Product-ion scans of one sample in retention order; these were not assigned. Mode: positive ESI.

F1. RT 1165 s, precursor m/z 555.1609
{"peak_mz": [150.047, 158.967, 187.159, 217.105, 232.972, 239.093, 284.910, 348.984, 352.891, 381.288, 403.926, 438.297, 455.301, 456.317, 471.302, 480.858, 483.929, 485.362, 490.453, 497.315, 498.322, 499.188, 500.710, 504.248, 508.341, 516.224, 519.154, 537.370], "RelativeIntensity": [31, 41, 48, 37, 32, 34, 40, 34, 34, 36, 35, 34, 36, 36, 40, 31, 32, 39, 35, 100, 38, 33, 36, 32, 33, 33, 32, 33]}

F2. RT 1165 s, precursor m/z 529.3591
{"peak_mz": [117.903, 148.864, 150.132, 158.952, 165.019, 217.102, 225.045, 226.952, 310.270, 316.744, 322.987, 382.910, 388.171, 393.206, 430.957, 442.290, 446.149, 465.349, 471.358, 494.317, 500.215, 525.838, 526.300, 526.316, 526.824, 527.312, 527.427, 527.820], "RelativeIntensity": [95, 67, 60, 72, 93, 68, 77, 83, 67, 75, 67, 93, 62, 70, 63, 67, 70, 78, 63, 100, 77, 63, 62, 85, 73, 70, 88, 63]}

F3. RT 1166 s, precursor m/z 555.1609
{"peak_mz": [117.092, 147.123, 150.931, 173.076, 200.950, 202.055, 217.105, 223.078, 226.962, 241.082, 243.947, 273.190, 284.902, 351.161, 352.894, 362.929, 364.185, 367.234, 371.131, 378.320, 430.907, 445.157, 455.309, 468.889, 485.361, 497.317, 519.798, 553.359], "RelativeIntensity": [48, 66, 51, 51, 46, 45, 60, 45, 45, 43, 42, 43, 47, 63, 53, 45, 48, 43, 52, 52, 45, 57, 52, 44, 44, 53, 62, 100]}

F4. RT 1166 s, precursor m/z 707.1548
{"peak_mz": [129.994, 139.107, 162.132, 168.974, 226.951, 249.106, 279.193, 282.034, 294.937, 295.186, 299.979, 301.211, 311.284, 362.924, 363.925, 367.123, 372.094, 430.902, 474.379, 548.023, 582.379, 639.491, 640.487, 641.499, 670.975, 703.903, 705.188, 705.478], "RelativeIntensity": [14, 14, 14, 16, 23, 15, 16, 26, 14, 16, 22, 15, 15, 19, 20, 19, 18, 14, 15, 15, 16, 100, 30, 21, 15, 20, 36, 77]}

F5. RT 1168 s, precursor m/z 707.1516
{"peak_mz": [169.103, 225.104, 226.951, 252.895, 311.294, 338.261, 361.186, 362.922, 430.903, 440.227, 474.355, 486.918, 495.263, 501.131, 513.075, 527.370, 540.167, 621.772, 635.359, 636.875, 639.491, 640.500, 653.981, 672.433, 673.073, 705.189, 705.425, 705.488], "RelativeIntensity": [21, 24, 57, 22, 26, 23, 25, 36, 24, 21, 27, 21, 22, 22, 22, 23, 26, 27, 27, 23, 100, 38, 22, 45, 22, 76, 31, 62]}

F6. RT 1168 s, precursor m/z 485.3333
{"peak_mz": [147.000, 173.128, 204.837, 226.959, 231.079, 262.928, 265.953, 271.865, 308.340, 315.080, 330.686, 340.255, 349.042, 349.220, 383.813, 387.373, 389.299, 439.346, 441.294, 442.291, 442.376, 443.306, 446.993, 447.279, 478.291, 478.496, 482.287, 483.348], "RelativeIntensity": [22, 17, 22, 17, 19, 17, 20, 21, 18, 21, 17, 23, 20, 20, 18, 18, 24, 20, 100, 50, 22, 20, 24, 18, 21, 18, 36, 20]}

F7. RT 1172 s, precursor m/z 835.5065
{"peak_mz": [118.074, 118.999, 124.048, 171.151, 172.070, 172.967, 173.079, 174.083, 176.130, 200.954, 205.942, 223.135, 226.951, 261.222, 326.910, 336.925, 353.910, 362.924, 364.943, 400.220, 430.910, 441.301, 442.320, 452.504, 563.112, 566.884, 702.862, 833.006], "RelativeIntensity": [6, 5, 5, 8, 5, 6, 100, 9, 7, 8, 6, 6, 34, 5, 5, 6, 5, 12, 5, 5, 19, 6, 6, 5, 5, 25, 10, 7]}

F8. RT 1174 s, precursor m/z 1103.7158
{"peak_mz": [68.071, 197.982, 226.951, 250.024, 261.148, 294.937, 355.150, 429.851, 430.907, 441.299, 442.299, 454.860, 475.937, 488.885, 502.975, 535.300, 581.130, 585.485, 680.231, 685.435, 686.440, 687.442, 688.439, 839.301, 858.344, 939.589, 1016.471, 1101.656], "RelativeIntensity": [8, 6, 12, 7, 8, 10, 7, 7, 8, 40, 12, 7, 9, 9, 7, 6, 6, 6, 7, 100, 56, 11, 9, 7, 6, 6, 6, 9]}

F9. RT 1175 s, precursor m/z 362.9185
{"peak_mz": [158.962, 174.080, 206.026, 209.898, 226.949, 294.939, 321.268, 345.248, 360.120, 360.233, 360.366, 361.114, 361.146, 361.305], "RelativeIntensity": [35, 7, 9, 6, 55, 8, 7, 9, 6, 9, 6, 7, 9, 100]}

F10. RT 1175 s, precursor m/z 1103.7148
{"peak_mz": [123.089, 216.925, 226.948, 250.064, 265.966, 270.217, 344.372, 362.929, 430.912, 440.861, 440.950, 441.295, 442.305, 443.301, 463.897, 533.356, 601.649, 621.360, 685.435, 686.435, 687.419, 687.451, 725.480, 830.607, 837.136, 967.654, 1086.960, 1101.616], "RelativeIntensity": [9, 9, 8, 8, 14, 9, 8, 14, 10, 8, 8, 89, 14, 17, 8, 9, 8, 9, 100, 48, 9, 11, 9, 8, 8, 8, 10, 9]}

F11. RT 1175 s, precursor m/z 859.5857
{"peak_mz": [149.949, 158.962, 173.079, 200.952, 200.989, 226.949, 245.945, 270.983, 286.705, 290.306, 299.141, 324.827, 361.307, 362.927, 367.023, 379.922, 416.396, 430.908, 440.665, 441.294, 442.296, 443.327, 560.844, 639.495, 685.434, 687.416, 699.481, 793.651], "RelativeIntensity": [6, 6, 7, 7, 7, 17, 7, 7, 6, 9, 6, 7, 7, 13, 7, 7, 7, 8, 7, 100, 68, 6, 8, 7, 9, 7, 8, 7]}

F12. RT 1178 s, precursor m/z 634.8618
{"peak_mz": [86.078, 116.052, 116.894, 145.907, 158.962, 214.252, 217.101, 226.952, 265.960, 271.047, 277.225, 314.167, 337.277, 362.929, 405.160, 430.914, 431.917, 453.376, 498.891, 499.891, 502.962, 514.224, 525.395, 554.005, 594.026, 596.352, 631.480, 631.610], "RelativeIntensity": [19, 24, 21, 21, 57, 21, 19, 100, 20, 21, 21, 21, 37, 94, 19, 57, 20, 23, 24, 32, 21, 20, 21, 27, 23, 25, 22, 22]}

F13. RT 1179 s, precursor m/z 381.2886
{"peak_mz": [92.989, 158.959, 175.918, 175.948, 226.950, 239.902, 243.941, 263.157, 270.177, 280.074, 292.316, 335.160, 336.039, 340.336, 342.182, 365.138, 369.720, 379.134, 379.179, 379.225, 379.266], "RelativeIntensity": [66, 62, 89, 60, 48, 55, 52, 66, 51, 51, 51, 49, 81, 55, 58, 60, 67, 100, 62, 60, 63]}

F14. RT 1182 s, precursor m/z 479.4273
{"peak_mz": [124.972, 172.847, 182.901, 214.985, 217.103, 225.139, 243.205, 256.266, 321.335, 329.654, 371.160, 371.949, 381.295, 382.308, 409.865, 412.117, 437.377, 441.296, 442.299, 444.311, 460.554, 461.425, 462.433, 463.424, 476.299, 476.374, 477.345, 477.403], "RelativeIntensity": [15, 14, 13, 13, 19, 25, 14, 13, 20, 13, 16, 11, 33, 17, 13, 12, 16, 100, 31, 12, 12, 31, 17, 17, 13, 13, 15, 24]}

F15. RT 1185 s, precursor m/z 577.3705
{"peak_mz": [149.131, 151.878, 163.142, 185.136, 191.175, 193.205, 201.122, 359.091, 369.947, 371.179, 372.165, 375.947, 409.398, 441.298, 442.302, 493.397, 508.116, 509.396, 510.399, 511.406, 512.401, 540.354, 574.386, 574.426, 575.269, 575.378, 575.422, 577.376], "RelativeIntensity": [7, 7, 6, 8, 8, 9, 7, 6, 6, 11, 6, 7, 6, 25, 6, 7, 10, 100, 30, 16, 7, 9, 6, 11, 11, 10, 7, 34]}

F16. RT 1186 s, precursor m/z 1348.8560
{"peak_mz": [158.980, 226.950, 270.984, 413.219, 438.197, 439.151, 441.294, 469.930, 477.414, 498.900, 499.303, 545.023, 600.826, 604.980, 639.486, 685.437, 686.441, 686.627, 687.444, 690.537, 712.838, 789.566, 796.021, 861.494, 1007.876, 1031.998, 1078.266, 1281.252], "RelativeIntensity": [8, 23, 9, 8, 8, 17, 9, 9, 8, 16, 8, 7, 10, 9, 8, 100, 51, 11, 12, 7, 9, 8, 8, 8, 8, 8, 9, 9]}

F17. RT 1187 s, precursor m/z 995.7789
{"peak_mz": [226.949, 245.224, 339.270, 362.926, 409.371, 430.916, 449.370, 506.437, 509.286, 509.397, 510.400, 511.402, 685.421], "RelativeIntensity": [7, 4, 3, 5, 4, 3, 7, 5, 3, 100, 35, 10, 4]}

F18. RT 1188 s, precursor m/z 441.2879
{"peak_mz": [128.870, 138.165, 142.938, 163.124, 211.872, 215.182, 219.277, 244.123, 283.989, 284.160, 315.173, 323.943, 359.358, 361.217, 363.251, 371.166, 372.082, 373.171, 373.242, 381.307, 399.366, 402.279, 421.355, 432.329, 438.238, 438.381, 438.713, 439.130], "RelativeIntensity": [39, 40, 49, 53, 39, 37, 41, 50, 48, 38, 100, 47, 47, 54, 43, 80, 38, 63, 46, 39, 60, 40, 50, 50, 61, 38, 44, 47]}

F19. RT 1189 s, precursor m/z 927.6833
{"peak_mz": [72.072, 158.967, 226.955, 242.853, 242.921, 248.205, 261.131, 262.135, 262.745, 301.145, 308.261, 362.927, 371.149, 381.085, 422.237, 437.350, 438.359, 439.153, 441.295, 442.303, 443.297, 444.154, 444.299, 471.357, 509.392, 510.399, 823.066, 826.884], "RelativeIntensity": [6, 17, 6, 6, 6, 6, 100, 21, 7, 5, 5, 7, 6, 6, 5, 8, 8, 12, 100, 51, 15, 6, 5, 5, 17, 13, 6, 5]}

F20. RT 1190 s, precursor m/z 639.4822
{"peak_mz": [133.873, 173.076, 218.100, 226.949, 243.940, 263.116, 294.938, 298.970, 311.298, 315.102, 338.291, 345.119, 362.921, 412.858, 418.194, 446.245, 449.378, 463.336, 466.022, 480.165, 509.394, 510.400, 531.391, 553.764, 574.325, 600.971, 636.866, 637.527], "RelativeIntensity": [51, 100, 47, 94, 64, 55, 61, 55, 53, 52, 51, 52, 69, 52, 53, 60, 55, 53, 56, 52, 51, 64, 48, 62, 52, 47, 51, 58]}

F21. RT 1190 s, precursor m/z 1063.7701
{"peak_mz": [55.085, 218.924, 226.949, 330.394, 368.921, 385.179, 397.287, 399.198, 429.185, 439.131, 439.768, 441.292, 444.338, 447.902, 509.201, 509.394, 510.396, 511.396, 524.395, 553.848, 566.900, 575.460, 577.381, 578.382, 579.378, 680.904, 995.830, 1060.727], "RelativeIntensity": [4, 4, 10, 5, 4, 4, 5, 7, 4, 4, 4, 4, 4, 7, 5, 100, 33, 9, 4, 4, 4, 4, 59, 16, 5, 4, 4, 4]}

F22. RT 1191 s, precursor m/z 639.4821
{"peak_mz": [85.043, 114.850, 173.077, 204.974, 226.950, 228.954, 232.971, 258.174, 272.138, 283.031, 283.267, 311.285, 330.701, 339.262, 460.936, 498.213, 507.120, 507.362, 509.388, 510.550, 559.521, 599.172, 622.572, 636.148, 636.399, 636.436, 637.451, 637.967], "RelativeIntensity": [37, 35, 73, 31, 39, 37, 31, 30, 40, 36, 100, 33, 37, 30, 36, 37, 33, 48, 71, 39, 40, 31, 35, 31, 39, 40, 49, 33]}

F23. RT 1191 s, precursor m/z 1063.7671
{"peak_mz": [151.124, 159.972, 207.188, 294.940, 441.311, 509.393, 510.397, 511.391, 527.412, 573.167, 577.383, 578.385, 579.391, 581.998, 634.870, 685.448, 1061.884], "RelativeIntensity": [3, 3, 3, 5, 5, 85, 47, 6, 3, 3, 100, 29, 5, 4, 3, 4, 3]}

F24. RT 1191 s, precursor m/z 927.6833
{"peak_mz": [226.953, 242.925, 261.128, 262.135, 362.927, 437.360, 438.342, 440.842, 441.298, 442.300, 443.301, 509.392, 510.394], "RelativeIntensity": [3, 6, 35, 10, 4, 6, 3, 3, 100, 30, 6, 19, 3]}

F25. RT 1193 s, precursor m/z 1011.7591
{"peak_mz": [226.952, 432.926, 509.396, 522.374, 523.373, 524.380, 525.371, 526.375, 527.373, 528.362], "RelativeIntensity": [7, 3, 10, 3, 16, 5, 100, 42, 15, 4]}

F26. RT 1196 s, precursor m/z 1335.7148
{"peak_mz": [158.963, 203.060, 226.951, 227.951, 228.954, 294.938, 362.924, 363.927, 364.930, 371.172, 379.998, 430.915, 498.890, 499.897, 509.390, 510.406, 669.665, 702.865, 771.863, 844.067, 847.204, 848.213, 849.334, 850.341, 851.330, 853.473, 995.803, 996.811], "RelativeIntensity": [14, 4, 100, 5, 5, 6, 67, 7, 6, 4, 4, 8, 4, 4, 18, 12, 4, 14, 4, 5, 5, 5, 35, 20, 5, 4, 4, 4]}

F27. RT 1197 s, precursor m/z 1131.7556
{"peak_mz": [158.964, 509.395, 510.397, 511.399, 640.494, 643.510, 645.369, 646.368, 647.373, 1131.771], "RelativeIntensity": [12, 100, 23, 5, 4, 3, 58, 21, 4, 4]}

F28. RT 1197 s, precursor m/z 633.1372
{"peak_mz": [148.056, 151.180, 158.962, 173.076, 225.044, 226.953, 227.205, 281.055, 287.008, 294.941, 339.287, 355.056, 357.064, 372.093, 374.103, 430.914, 439.734, 448.117, 465.347, 498.337, 509.084, 509.385, 546.551, 567.349, 591.750, 596.762, 631.433, 631.501], "RelativeIntensity": [24, 31, 27, 27, 26, 55, 26, 28, 31, 24, 26, 25, 29, 24, 33, 24, 28, 28, 28, 27, 24, 55, 24, 24, 26, 32, 100, 40]}

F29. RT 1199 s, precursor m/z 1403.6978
{"peak_mz": [69.977, 226.951, 294.940, 295.937, 362.924, 363.926, 364.933, 426.932, 429.276, 430.913, 431.914, 434.791, 439.126, 472.910, 498.895, 509.391, 536.239, 647.443, 668.847, 702.869, 830.839, 838.833, 840.838, 917.316, 918.319, 951.331, 995.820, 996.802], "RelativeIntensity": [3, 43, 25, 5, 45, 5, 4, 3, 3, 100, 10, 3, 3, 3, 5, 20, 3, 4, 4, 6, 3, 10, 3, 20, 6, 3, 5, 4]}

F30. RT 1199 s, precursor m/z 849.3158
{"peak_mz": [90.974, 135.897, 153.166, 158.889, 158.964, 173.084, 189.137, 226.950, 227.958, 233.151, 261.131, 294.947, 331.107, 339.761, 361.263, 362.180, 362.924, 363.930, 365.163, 367.153, 409.179, 427.275, 436.727, 509.370, 595.466, 599.456, 702.840, 708.561], "RelativeIntensity": [6, 7, 8, 8, 49, 9, 10, 77, 7, 7, 7, 6, 6, 7, 6, 8, 100, 16, 8, 7, 8, 7, 6, 10, 8, 6, 7, 7]}

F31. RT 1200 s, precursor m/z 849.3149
{"peak_mz": [82.077, 158.859, 158.886, 158.962, 187.088, 189.045, 226.949, 227.925, 227.949, 228.963, 321.229, 359.214, 361.224, 362.348, 362.438, 362.926, 363.148, 363.226, 363.309, 363.928, 364.926, 365.137, 365.302, 368.184, 411.125, 449.378, 633.144, 779.146], "RelativeIntensity": [6, 5, 6, 50, 5, 6, 88, 5, 5, 5, 5, 5, 5, 5, 5, 100, 5, 8, 6, 8, 5, 6, 7, 5, 6, 6, 5, 6]}

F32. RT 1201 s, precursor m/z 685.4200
{"peak_mz": [45.981, 116.066, 195.068, 195.092, 197.080, 197.973, 199.125, 217.104, 350.233, 405.474, 447.291, 491.345, 509.394, 509.515, 510.391, 511.402, 518.336, 532.373, 554.321, 568.923, 615.479, 616.367, 616.497, 637.503, 667.065, 683.412, 683.585, 683.622], "RelativeIntensity": [34, 33, 47, 41, 39, 100, 49, 33, 40, 39, 36, 33, 97, 33, 55, 53, 33, 44, 38, 33, 36, 40, 42, 34, 40, 37, 40, 49]}

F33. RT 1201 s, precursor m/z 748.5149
{"peak_mz": [127.037, 144.101, 257.927, 259.082, 262.041, 263.108, 265.107, 265.179, 265.955, 266.185, 267.121, 267.238, 318.226, 461.384, 469.288, 480.278, 480.360, 487.411, 488.381, 506.294, 509.407, 594.493, 647.487, 685.418, 709.364, 745.546, 746.031, 746.624], "RelativeIntensity": [70, 72, 80, 72, 87, 81, 75, 75, 89, 97, 95, 78, 70, 70, 72, 72, 80, 75, 100, 69, 89, 89, 70, 86, 80, 84, 89, 94]}

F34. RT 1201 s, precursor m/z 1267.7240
{"peak_mz": [158.808, 158.962, 226.950, 227.957, 294.938, 296.946, 362.919, 430.923, 509.395, 781.342, 782.347, 783.354, 783.401], "RelativeIntensity": [3, 9, 100, 5, 57, 4, 5, 4, 5, 57, 22, 4, 7]}

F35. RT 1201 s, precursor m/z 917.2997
{"peak_mz": [158.963, 226.737, 226.949, 227.958, 228.954, 240.072, 259.140, 261.129, 275.150, 279.123, 294.945, 361.197, 362.929, 409.373, 427.273, 427.327, 429.296, 430.915, 431.912, 433.409, 449.377, 467.397, 509.389, 510.384, 557.258, 623.246, 678.028, 765.472], "RelativeIntensity": [18, 5, 100, 5, 7, 4, 4, 7, 4, 4, 5, 4, 25, 4, 6, 5, 4, 70, 5, 4, 4, 4, 8, 7, 4, 4, 4, 4]}

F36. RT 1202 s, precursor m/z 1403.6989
{"peak_mz": [158.964, 226.950, 294.932, 362.923, 363.929, 429.319, 430.913, 431.913, 432.917, 509.397, 510.409, 838.823, 915.074, 917.320, 918.308, 995.811], "RelativeIntensity": [3, 21, 12, 31, 3, 3, 100, 7, 4, 5, 3, 5, 3, 28, 13, 5]}

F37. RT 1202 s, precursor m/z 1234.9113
{"peak_mz": [265.960, 509.388, 685.434, 747.486, 748.530, 749.533, 750.541], "RelativeIntensity": [8, 6, 3, 3, 100, 37, 15]}

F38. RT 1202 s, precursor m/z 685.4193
{"peak_mz": [129.985, 195.093, 197.976, 199.129, 202.108, 203.074, 203.120, 203.148, 227.955, 262.135, 277.098, 284.153, 299.060, 462.942, 481.098, 487.423, 509.400, 510.397, 511.399, 541.565, 566.254, 616.488, 645.379, 656.472, 659.669, 680.311, 681.560, 682.577], "RelativeIntensity": [29, 31, 77, 71, 35, 35, 33, 31, 32, 31, 35, 29, 29, 32, 39, 34, 100, 41, 30, 35, 33, 30, 36, 35, 32, 32, 41, 44]}

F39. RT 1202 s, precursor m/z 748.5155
{"peak_mz": [109.063, 129.984, 158.972, 200.922, 205.093, 227.067, 243.092, 260.060, 260.741, 260.934, 262.157, 265.105, 265.141, 265.958, 389.327, 447.426, 471.257, 509.399, 587.469, 611.339, 672.913, 677.433, 685.471, 700.476, 705.997, 731.537, 745.548, 746.539], "RelativeIntensity": [55, 45, 73, 50, 53, 49, 59, 48, 47, 45, 70, 65, 100, 85, 44, 49, 49, 92, 48, 48, 47, 51, 53, 56, 53, 52, 51, 48]}

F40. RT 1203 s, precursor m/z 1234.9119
{"peak_mz": [226.950, 265.957, 509.399, 685.427, 747.502, 748.530, 749.535, 750.537, 751.550], "RelativeIntensity": [3, 4, 6, 4, 3, 100, 40, 15, 5]}

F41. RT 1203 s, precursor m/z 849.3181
{"peak_mz": [48.945, 98.102, 144.001, 146.976, 158.963, 159.968, 184.237, 185.114, 189.137, 191.152, 226.951, 227.965, 262.183, 287.997, 293.182, 294.951, 362.923, 363.215, 363.290, 364.938, 365.161, 366.254, 366.297, 472.865, 509.409, 510.411, 511.436, 846.495], "RelativeIntensity": [7, 7, 7, 8, 34, 6, 6, 8, 22, 7, 100, 18, 6, 7, 6, 9, 90, 8, 7, 8, 6, 6, 6, 6, 13, 9, 8, 7]}

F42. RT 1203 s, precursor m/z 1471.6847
{"peak_mz": [151.819, 158.964, 226.949, 240.007, 314.783, 362.924, 363.931, 425.145, 430.911, 446.854, 484.917, 498.353, 498.900, 499.907, 507.137, 509.008, 509.394, 510.397, 566.878, 702.862, 748.549, 749.519, 838.839, 974.791, 985.305, 986.305, 987.306, 995.790], "RelativeIntensity": [6, 9, 68, 7, 7, 82, 9, 6, 53, 6, 6, 6, 100, 19, 8, 7, 36, 10, 15, 6, 8, 10, 7, 7, 19, 14, 7, 9]}

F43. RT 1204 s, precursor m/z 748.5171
{"peak_mz": [107.966, 111.938, 165.971, 245.250, 253.114, 259.208, 261.096, 263.123, 265.961, 267.115, 318.283, 327.153, 336.920, 399.872, 469.283, 474.942, 506.282, 538.458, 578.330, 586.467, 612.040, 657.974, 668.466, 686.464, 731.422, 744.719, 745.550, 746.485], "RelativeIntensity": [58, 69, 72, 83, 69, 72, 73, 95, 100, 95, 69, 67, 66, 59, 59, 58, 64, 73, 67, 59, 73, 58, 58, 63, 70, 58, 81, 59]}

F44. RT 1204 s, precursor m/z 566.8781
{"peak_mz": [61.071, 158.958, 178.167, 191.180, 193.131, 226.952, 261.130, 261.243, 295.169, 311.231, 362.916, 363.931, 391.309, 409.395, 413.364, 430.918, 431.299, 437.147, 464.362, 477.517, 500.914, 507.716, 509.397, 510.403, 511.407, 523.372, 545.473, 564.381], "RelativeIntensity": [6, 8, 5, 6, 4, 8, 5, 5, 6, 5, 9, 5, 4, 5, 4, 10, 4, 5, 5, 5, 4, 4, 100, 27, 9, 7, 5, 4]}

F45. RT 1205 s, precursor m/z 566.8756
{"peak_mz": [163.152, 171.872, 217.208, 226.951, 229.199, 231.215, 251.234, 258.050, 259.834, 261.132, 275.254, 340.926, 362.922, 405.440, 430.910, 430.974, 449.373, 450.355, 463.373, 509.398, 509.895, 510.402, 511.186, 511.399, 523.290, 524.380, 563.844, 564.383], "RelativeIntensity": [6, 7, 7, 8, 5, 5, 6, 5, 5, 11, 5, 6, 10, 5, 13, 5, 9, 5, 5, 100, 5, 35, 5, 7, 5, 6, 6, 5]}

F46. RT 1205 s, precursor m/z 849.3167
{"peak_mz": [136.112, 158.023, 158.965, 187.121, 226.952, 227.956, 228.961, 294.933, 306.883, 344.009, 350.171, 357.149, 360.182, 360.216, 362.929, 363.051, 363.237, 363.284, 363.932, 364.922, 365.121, 366.141, 369.229, 372.206, 509.334, 591.405, 779.383, 845.642], "RelativeIntensity": [9, 6, 26, 7, 100, 8, 6, 7, 6, 7, 7, 7, 10, 7, 99, 7, 6, 6, 23, 7, 7, 7, 8, 8, 6, 7, 8, 7]}

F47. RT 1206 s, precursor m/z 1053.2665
{"peak_mz": [158.962, 182.876, 207.186, 212.128, 226.952, 227.953, 249.817, 294.938, 294.972, 362.927, 363.928, 420.910, 430.912, 432.932, 481.970, 509.399, 562.457, 564.081, 564.307, 566.890, 567.901, 568.374, 569.335, 569.459, 570.395, 696.146, 748.522, 818.410], "RelativeIntensity": [8, 10, 9, 8, 100, 10, 8, 26, 10, 50, 10, 9, 14, 9, 8, 15, 8, 9, 8, 91, 12, 8, 13, 10, 8, 9, 11, 8]}

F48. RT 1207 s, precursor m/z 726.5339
{"peak_mz": [173.077, 192.175, 237.111, 239.163, 242.928, 247.872, 252.230, 253.234, 276.268, 277.266, 348.287, 482.476, 498.464, 510.384, 510.469, 528.481, 529.482, 531.493, 546.483, 547.486, 548.474, 564.509, 685.433, 686.432, 708.443, 708.540, 709.542, 710.547], "RelativeIntensity": [11, 8, 10, 25, 21, 8, 32, 16, 44, 18, 12, 9, 16, 18, 17, 23, 8, 10, 79, 47, 11, 12, 100, 45, 11, 68, 50, 12]}

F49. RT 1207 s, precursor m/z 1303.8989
{"peak_mz": [226.950, 254.944, 265.957, 268.907, 329.233, 362.926, 395.007, 401.928, 472.940, 499.249, 509.394, 510.405, 577.400, 591.496, 634.870, 635.938, 748.534, 749.536, 750.541, 751.543, 815.779, 816.517, 816.973, 817.522, 818.523, 995.789, 996.800, 1118.827], "RelativeIntensity": [21, 7, 26, 7, 7, 13, 7, 9, 8, 9, 15, 8, 7, 8, 16, 7, 100, 59, 23, 16, 9, 44, 8, 34, 11, 11, 7, 7]}

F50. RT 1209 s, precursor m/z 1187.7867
{"peak_mz": [151.971, 216.918, 226.952, 294.936, 356.068, 362.916, 363.934, 431.051, 437.172, 498.896, 510.397, 524.778, 525.387, 565.952, 566.904, 635.882, 699.663, 701.406, 701.515, 701.752, 702.408, 702.865, 703.415, 703.881, 704.395, 704.425, 705.548, 782.817], "RelativeIntensity": [5, 9, 20, 6, 6, 19, 6, 6, 5, 6, 5, 6, 5, 6, 6, 5, 5, 100, 5, 7, 56, 21, 39, 6, 6, 7, 6, 5]}

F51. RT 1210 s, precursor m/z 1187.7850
{"peak_mz": [205.202, 228.940, 257.906, 264.950, 288.921, 364.197, 402.899, 424.888, 430.900, 441.867, 449.385, 509.377, 509.409, 510.414, 537.281, 692.353, 701.074, 701.409, 702.411, 702.857, 703.405, 703.568, 703.627, 703.891, 704.392, 707.343, 708.545, 927.383], "RelativeIntensity": [6, 6, 6, 6, 8, 5, 6, 5, 6, 5, 5, 12, 5, 6, 6, 5, 6, 100, 79, 10, 13, 8, 5, 5, 7, 15, 5, 5]}

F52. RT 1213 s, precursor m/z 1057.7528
{"peak_mz": [164.148, 217.193, 231.215, 245.227, 325.884, 351.897, 369.351, 393.320, 409.384, 507.358, 509.392, 510.417, 511.352, 524.350, 525.365, 529.355, 543.375, 544.367, 571.366, 572.365, 573.370, 577.372, 585.387, 589.375, 590.383, 603.387, 604.388, 815.079], "RelativeIntensity": [17, 17, 16, 26, 13, 15, 12, 20, 31, 17, 59, 13, 13, 13, 44, 16, 38, 13, 73, 19, 16, 15, 29, 100, 33, 17, 17, 13]}

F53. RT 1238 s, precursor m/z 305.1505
{"peak_mz": [190.870, 194.944, 203.867, 205.852, 206.044, 207.899, 223.873, 227.881, 241.933, 245.856, 245.899, 250.194, 252.877, 254.875, 255.893, 256.874, 262.861, 263.907, 264.914, 273.993, 276.895, 280.867, 281.883, 282.298, 283.886, 286.073, 286.908, 298.881], "RelativeIntensity": [46, 31, 35, 31, 29, 29, 31, 30, 34, 31, 31, 31, 40, 36, 34, 29, 53, 82, 36, 29, 30, 100, 30, 37, 34, 29, 45, 40]}

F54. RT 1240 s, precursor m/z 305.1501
{"peak_mz": [121.871, 146.962, 158.962, 162.883, 169.917, 172.862, 190.878, 191.883, 193.864, 208.879, 217.859, 217.883, 227.889, 245.001, 248.058, 254.881, 255.891, 257.890, 262.856, 263.864, 264.875, 264.908, 281.878, 281.967, 284.255, 286.177, 287.988, 299.921], "RelativeIntensity": [29, 31, 27, 29, 33, 34, 31, 31, 30, 30, 40, 31, 29, 34, 43, 27, 36, 27, 100, 55, 32, 38, 31, 29, 29, 29, 31, 33]}

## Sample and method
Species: Peltigera hymenina (lichen)
MS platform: maXis
Preparation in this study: Lichen surface scraped with a needle, extracted with organic solvent (50:50 acetonitrile/water), analysed by UHPLC on a C18 column with Maxis Q-TOF, positive ESI, data-dependent MS/MS.
Extract: 50:50 acetonitrile/water
Method: UHPLC C18, Maxis Q-TOF, positive ESI
Material: lichen surface scrape
Title: Peltigera sp Lichen Average Surface Scrape
